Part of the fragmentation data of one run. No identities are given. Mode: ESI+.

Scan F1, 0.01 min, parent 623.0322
Big peaks, >30%: 540.004 623.030
Mid-size peaks, 5-30%: 351.964 393.969 413.982 415.972 455.992 477.995 541.008 558.016

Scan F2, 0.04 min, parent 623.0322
Big peaks, >30%: 540.000 558.014 623.030
Mid-size peaks, 5-30%: 291.939 413.981 455.989 475.994 477.984 541.001

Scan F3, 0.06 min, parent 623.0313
Big peaks, >30%: 477.992 540.003 558.016 623.031
Mid-size peaks, 5-30%: 351.960 393.970 413.971 415.973 455.990 541.006

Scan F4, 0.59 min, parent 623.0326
Big peaks, >30%: 540.006 623.030
Mid-size peaks, 5-30%: 331.950 393.969 415.975 475.988 477.985 558.020

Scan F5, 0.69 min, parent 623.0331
Big peaks, >30%: 540.008 623.028
Mid-size peaks, 5-30%: 331.951 415.971 416.954 455.991 475.993 477.989 541.009 558.018

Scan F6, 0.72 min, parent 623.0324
Big peaks, >30%: 540.004 623.033
Mid-size peaks, 5-30%: 125.990 354.949 393.971 455.983 475.994 477.990 541.001 558.022

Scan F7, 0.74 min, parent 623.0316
Big peaks, >30%: 393.974 477.987 540.003 623.029
Mid-size peaks, 5-30%: 311.943 395.968 413.971 455.984 475.990 558.022

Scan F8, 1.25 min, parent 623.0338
Big peaks, >30%: 540.004 558.013 623.033
Mid-size peaks, 5-30%: 289.943 331.958 393.965 455.986 475.995 477.986 541.015

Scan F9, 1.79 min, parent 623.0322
Big peaks, >30%: 477.986 540.005 558.020 623.031
Mid-size peaks, 5-30%: 391.971 393.970 395.966 415.966 455.986 475.992

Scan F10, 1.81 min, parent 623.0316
Big peaks, >30%: 540.009 558.014 623.034
Mid-size peaks, 5-30%: 413.975 415.970 455.986 475.994 478.001 478.987 541.008

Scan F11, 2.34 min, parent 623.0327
Big peaks, >30%: 477.996 540.005 558.015 623.028
Mid-size peaks, 5-30%: 351.963 354.941 393.970 413.975 455.980 475.985

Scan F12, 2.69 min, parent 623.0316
Big peaks, >30%: 540.007 623.029
Mid-size peaks, 5-30%: 287.950 289.944 393.970 413.977 415.966 475.993 477.992 558.017

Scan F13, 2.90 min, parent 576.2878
Big peaks, >30%: 576.286
Mid-size peaks, 5-30%: 136.076 166.086 201.119 226.092 234.139 276.133 348.161 471.241 472.245

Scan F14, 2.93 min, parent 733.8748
Big peaks, >30%: 155.083 244.127
Mid-size peaks, 5-30%: 127.089 136.072 226.082 245.133 252.139 371.188 597.485 731.405

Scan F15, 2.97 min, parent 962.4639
Big peaks, >30%: 962.462
Mid-size peaks, 5-30%: 204.081 493.298 656.301 740.138 831.386 860.916 885.114 944.611 959.472

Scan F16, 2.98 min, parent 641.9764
Big peaks, >30%: 203.101
Mid-size peaks, 5-30%: 235.144 252.130 263.105 425.199 451.137 568.236 598.799 639.816 640.320

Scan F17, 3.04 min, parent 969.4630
Big peaks, >30%: 969.456
Mid-size peaks, 5-30%: 281.127 356.198 576.008 622.018 858.400 884.811 917.913 965.419 966.428

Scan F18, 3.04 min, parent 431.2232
Big peaks, >30%: 120.079 129.102 201.121 229.116
Mid-size peaks, 5-30%: 86.099 173.097 215.138 240.134 312.127 389.234

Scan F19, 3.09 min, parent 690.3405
Big peaks, >30%: 435.188 690.340
Mid-size peaks, 5-30%: 136.075 185.126 251.105 268.130 286.139 339.167 436.192 445.199

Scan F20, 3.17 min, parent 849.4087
Big peaks, >30%: 849.402
Mid-size peaks, 5-30%: 243.133 274.092 348.168 502.246 517.952 640.306 643.309 729.605 808.008

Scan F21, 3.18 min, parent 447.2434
Big peaks, >30%: 86.097 173.129 183.113 201.124 229.116
Mid-size peaks, 5-30%: 110.071 120.079 234.123 251.151 330.164

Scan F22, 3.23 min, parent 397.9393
Big peaks, >30%: 110.072 120.081
Mid-size peaks, 5-30%: 136.078 150.056 225.099 231.117 267.108 289.144 344.104 389.181

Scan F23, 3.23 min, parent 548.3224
Big peaks, >30%: 199.179 203.103
Mid-size peaks, 5-30%: 86.099 201.123 215.145 226.154 227.176 229.118 231.095 325.185

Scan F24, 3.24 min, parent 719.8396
Big peaks, >30%: 638.302 652.286 652.797 661.287 661.788 719.833
Mid-size peaks, 5-30%: 595.748 636.324 647.302 717.380

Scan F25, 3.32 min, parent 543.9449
Big peaks, >30%: 188.070 405.868
Mid-size peaks, 5-30%: 120.083 146.059 183.151 201.120 205.095 396.878 406.205 438.226

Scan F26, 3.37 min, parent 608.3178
Big peaks, >30%: 234.104
Mid-size peaks, 5-30%: 147.078 169.134 173.127 215.137 334.138 343.162 430.235 605.283 606.284

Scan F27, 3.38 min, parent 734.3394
Big peaks, >30%: 734.336
Mid-size peaks, 5-30%: 243.135 294.175 360.190 665.396 702.326 728.802 731.341 731.433 732.358

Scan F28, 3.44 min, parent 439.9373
Big peaks, >30%: 215.139 383.271
Mid-size peaks, 5-30%: 110.070 120.078 129.101 227.109 229.155 231.118 270.187 355.279

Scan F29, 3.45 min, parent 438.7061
Big peaks, >30%: 110.069 120.080 215.139 227.111 267.107 383.271
Mid-size peaks, 5-30%: 129.101 136.075 229.157 270.190

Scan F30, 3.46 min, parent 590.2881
Big peaks, >30%: 136.075 182.080 193.098 201.122 239.106 293.112 340.158 395.203 421.220 439.229

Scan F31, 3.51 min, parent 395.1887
Big peaks, >30%: 110.073 120.079 201.125 225.100 235.114 372.166
Mid-size peaks, 5-30%: 173.093 207.084 208.076 226.100

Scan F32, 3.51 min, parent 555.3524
Big peaks, >30%: 325.150 555.354
Mid-size peaks, 5-30%: 86.098 116.068 130.087 147.114 215.141 229.120 297.152 386.200

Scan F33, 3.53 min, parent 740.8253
Big peaks, >30%: 290.166 740.825
Mid-size peaks, 5-30%: 189.124 272.124 413.247 524.305 528.335 638.779 647.267 666.769

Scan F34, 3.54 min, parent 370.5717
Big peaks, >30%: 129.100 155.081 242.198 270.191 284.125 355.282
Mid-size peaks, 5-30%: 157.108 215.137 300.155 356.286

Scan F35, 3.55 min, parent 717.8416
Big peaks, >30%: 258.107 329.144 717.838
Mid-size peaks, 5-30%: 166.086 187.068 263.134 553.761 554.278 622.746 715.793

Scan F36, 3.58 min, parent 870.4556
Big peaks, >30%: 628.329 629.332 739.358 870.453
Mid-size peaks, 5-30%: 287.139 398.163 399.166 497.234 640.286 721.348

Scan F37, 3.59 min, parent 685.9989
Big peaks, >30%: 229.155 244.092 327.128 345.138 440.211 458.227
Mid-size peaks, 5-30%: 215.134 286.176 459.217 686.005

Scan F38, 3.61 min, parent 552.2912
Big peaks, >30%: 201.122 229.119 306.146
Mid-size peaks, 5-30%: 120.083 229.153 307.144 323.172 369.173 386.204 387.200

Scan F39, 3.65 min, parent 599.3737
Big peaks, >30%: 286.175
Mid-size peaks, 5-30%: 183.152 187.142 211.144 215.139 243.136 244.088 287.183 314.206 599.376

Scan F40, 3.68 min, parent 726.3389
Big peaks, >30%: 726.333
Mid-size peaks, 5-30%: 215.139 226.112 229.157 372.849 401.752 429.227 723.344 724.370 724.657

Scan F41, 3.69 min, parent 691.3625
Big peaks, >30%: 187.108 201.124 229.117 251.150 342.202 563.329
Mid-size peaks, 5-30%: 223.158 229.153 361.201 379.210

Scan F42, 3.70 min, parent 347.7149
Big peaks, >30%: 110.070 223.155 251.149 252.151
Mid-size peaks, 5-30%: 86.097 136.075 178.134 224.157 302.161 344.174

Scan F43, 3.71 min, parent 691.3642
Big peaks, >30%: 136.079 187.107 229.119 342.202
Mid-size peaks, 5-30%: 215.140 227.103 229.152 233.126 276.040 343.200

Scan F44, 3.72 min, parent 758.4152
Big peaks, >30%: 187.107
Mid-size peaks, 5-30%: 185.165 188.109 288.155 614.839 665.366 665.868 749.404 756.713 758.413

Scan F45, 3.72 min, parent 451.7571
Big peaks, >30%: 173.129
Mid-size peaks, 5-30%: 174.132 201.124 202.081 230.077 254.161 302.169 351.701 373.235 401.226

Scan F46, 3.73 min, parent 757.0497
Big peaks, >30%: 187.107
Mid-size peaks, 5-30%: 188.109 213.159 288.152 614.840 615.342 665.366 665.867 666.373 757.043

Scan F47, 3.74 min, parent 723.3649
Big peaks, >30%: 185.164 213.158 229.152 723.361
Mid-size peaks, 5-30%: 214.160 263.138 272.169 300.193 476.211 637.372

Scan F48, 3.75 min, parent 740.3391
Big peaks, >30%: 279.133 524.305
Mid-size peaks, 5-30%: 187.104 254.062 425.243 528.337 613.337 736.900 737.390 740.336

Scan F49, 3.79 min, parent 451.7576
Big peaks, >30%: 173.128
Mid-size peaks, 5-30%: 174.132 185.101 201.123 237.133 254.161 302.171 351.699 373.235 401.230

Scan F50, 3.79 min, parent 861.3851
Big peaks, >30%: 861.385
Small peaks, <5%: 643.254 772.194 778.657 832.871 841.953 853.064 853.633 856.865 859.285

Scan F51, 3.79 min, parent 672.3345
Big peaks, >30%: 120.082 183.148 211.147 415.233
Mid-size peaks, 5-30%: 159.093 201.122 229.119 258.105 416.235 468.250

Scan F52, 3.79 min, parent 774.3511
Big peaks, >30%: 388.097 501.183 572.218
Mid-size peaks, 5-30%: 86.099 158.046 231.061 273.076 389.101 473.190 502.189

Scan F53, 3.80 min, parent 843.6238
Big peaks, >30%: 843.625
Mid-size peaks, 5-30%: 244.126 415.239 460.250 477.234 594.735 643.266 791.393 836.911 841.426

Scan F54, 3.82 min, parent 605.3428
Big peaks, >30%: 215.139 553.267 575.326 602.803 603.305 603.803 605.343
Mid-size peaks, 5-30%: 129.102 229.155 599.333

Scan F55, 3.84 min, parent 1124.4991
Big peaks, >30%: 1124.502
Mid-size peaks, 5-30%: 1120.541 1121.545
Small peaks, <5%: 203.144 419.324 814.377 835.401 1114.128 1117.595 1122.583

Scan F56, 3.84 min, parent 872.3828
Big peaks, >30%: 872.385
Mid-size peaks, 5-30%: 279.130 756.343 843.620 853.619 863.395 867.696 869.875 870.369 870.615

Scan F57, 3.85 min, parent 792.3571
Big peaks, >30%: 229.152
Mid-size peaks, 5-30%: 230.157 559.245 585.298 658.309 788.390 789.414 789.894 790.423 790.466

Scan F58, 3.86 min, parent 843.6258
Big peaks, >30%: 843.628
Small peaks, <5%: 229.150 583.299 740.692 811.096 829.356 838.866 839.112 839.617 840.488

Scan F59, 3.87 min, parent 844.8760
Big peaks, >30%: 843.125
Mid-size peaks, 5-30%: 841.387 844.884
Small peaks, <5%: 116.073 839.106 841.329 841.957 842.169 843.045 843.279

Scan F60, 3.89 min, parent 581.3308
Big peaks, >30%: 233.147 581.331
Mid-size peaks, 5-30%: 129.101 132.101 201.126 226.119 398.269 517.329 556.794 575.660

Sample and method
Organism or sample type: Homo sapiens
Mass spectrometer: maXis
Sample: clinical group: cystic fibrosis; extract: ethyl acetate and methanol; material: sputum; method: Bruker maXis Impact II, C18 reversed-phase LC-MS/MS
Study: Longitudinal CF Sputum Samples
Keywords: Cystic Fibrosis
